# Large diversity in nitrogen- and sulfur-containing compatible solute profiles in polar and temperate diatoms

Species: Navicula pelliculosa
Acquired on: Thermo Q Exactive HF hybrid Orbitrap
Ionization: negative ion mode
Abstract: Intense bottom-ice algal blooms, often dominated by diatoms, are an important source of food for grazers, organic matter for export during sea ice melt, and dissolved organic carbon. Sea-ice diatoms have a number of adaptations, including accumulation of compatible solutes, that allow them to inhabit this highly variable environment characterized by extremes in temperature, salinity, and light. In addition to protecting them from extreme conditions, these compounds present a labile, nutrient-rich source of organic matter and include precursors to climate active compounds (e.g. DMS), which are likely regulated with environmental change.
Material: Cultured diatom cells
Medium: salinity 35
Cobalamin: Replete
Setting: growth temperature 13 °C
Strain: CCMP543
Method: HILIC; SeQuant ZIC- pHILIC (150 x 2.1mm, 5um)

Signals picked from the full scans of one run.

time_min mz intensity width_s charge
9.73 85.028 2.7e5 18 -
9.75 146.024 1.2e5 9 -
9.75 210.931 8.4e4 7 -
9.76 61.115 5.1e5 6 -
9.76 60.869 4.8e5 22 -
9.76 173.082 2.4e5 14 -
9.79 117.928 1.2e5 11 -
9.79 75.993 1.1e5 12 -
9.81 180.957 1.4e5 22 -
9.82 105.045 4.4e5 9 -
9.82 131.035 3.7e5 9 -
9.82 157.051 3.5e5 10 -
9.84 145.051 6.8e5 4 -
9.84 61.016 6.3e5 5 -
9.84 65.013 5.3e5 7 -
9.84 61.115 4.4e5 4 -
9.84 92.024 4.1e5 5 -
9.84 82.029 4.0e5 5 -
9.84 81.045 3.9e5 9 -
9.84 68.013 3.9e5 6 -
9.84 82.040 3.7e5 10 -
9.84 123.055 3.5e5 5 -
9.84 163.062 3.4e5 5 -
9.84 65.997 2.6e5 8 -
9.84 186.078 2.6e5 8 -
9.84 159.067 2.3e5 7 -
9.84 124.051 2.2e5 7 -
9.84 108.019 2.0e5 8 -
9.84 99.019 1.9e5 17 -
9.84 74.024 1.9e5 28 -
9.84 138.066 1.8e5 7 -
9.84 162.067 1.7e5 27 -
9.84 189.077 1.6e5 14 -
9.84 187.062 1.2e5 5 -
9.84 125.035 1.1e5 5 -
9.85 172.957 5.2e5 37 -
9.85 91.021 1.7e5 122 -
9.85 61.010 1.5e5 14 -
9.87 84.008 2.0e5 55 -
9.87 97.040 1.1e5 5 -
9.87 72.992 1.1e5 29 -
9.87 161.045 8.5e4 7 -
9.89 61.004 2.5e5 35 -
9.89 60.957 2.5e5 19 -
9.89 288.995 1.9e5 11 -
9.89 235.954 1.2e5 9 -
9.90 267.013 2.6e5 12 -
9.92 267.025 5.0e5 10 -
9.92 64.000 1.7e5 7 -
9.92 289.007 1.4e5 12 -
9.93 61.027 3.1e5 12 -
9.93 152.995 1.3e5 9 -
9.98 154.947 2.4e5 34 -
9.98 80.011 1.1e5 10 -
9.99 61.036 2.3e5 8 -
10.01 87.019 1.1e5 10 -
10.03 194.905 2.5e5 22 -
10.03 214.081 2.1e5 9 -
10.06 105.045 5.8e5 5 -
10.06 131.035 5.0e5 9 -
10.06 82.040 4.5e5 8 -
10.06 68.013 4.3e5 9 -
10.06 118.040 3.5e5 6 -
10.06 107.024 2.5e5 10 -
10.06 124.051 2.0e5 11 -
10.06 140.965 1.7e5 28 -
10.06 138.066 1.6e5 8 -
10.07 136.051 4.5e5 6 -
10.07 148.051 4.4e5 8 -
10.07 130.040 3.7e5 7 -
10.07 171.067 3.7e5 7 -
10.07 133.051 3.3e5 5 -
10.07 157.051 3.2e5 7 -
10.07 150.066 2.8e5 10 -
10.07 101.060 1.6e5 20 -
10.07 216.089 1.5e5 7 -
10.07 177.078 1.4e5 11 -
10.09 128.031 4.5e5 15 -
10.09 82.029 4.2e5 9 -
10.09 111.055 2.0e5 10 -
10.09 132.983 1.6e5 10 -
10.09 112.039 1.2e5 9 -
10.11 61.017 4.4e5 19 -
10.12 227.429 1.9e5 35 -
10.14 214.080 2.5e5 21 -
10.14 283.637 8.0e4 8 -
10.15 61.027 3.3e5 37 -
10.17 114.935 2.1e5 23 -
10.17 143.107 1.8e5 47 -
10.18 173.046 9.6e4 6 -
10.21 165.040 2.5e5 18 -
10.21 60.957 2.4e5 16 -
10.21 61.010 1.9e5 14 -
10.23 120.056 4.4e5 9 -
10.23 248.044 1.7e5 18 -
10.25 141.001 1.6e5 52 -
10.26 60.869 5.0e5 27 -
10.26 61.115 5.0e5 20 -
10.26 441.124 1.9e5 18 -
10.26 179.056 1.7e5 22 -
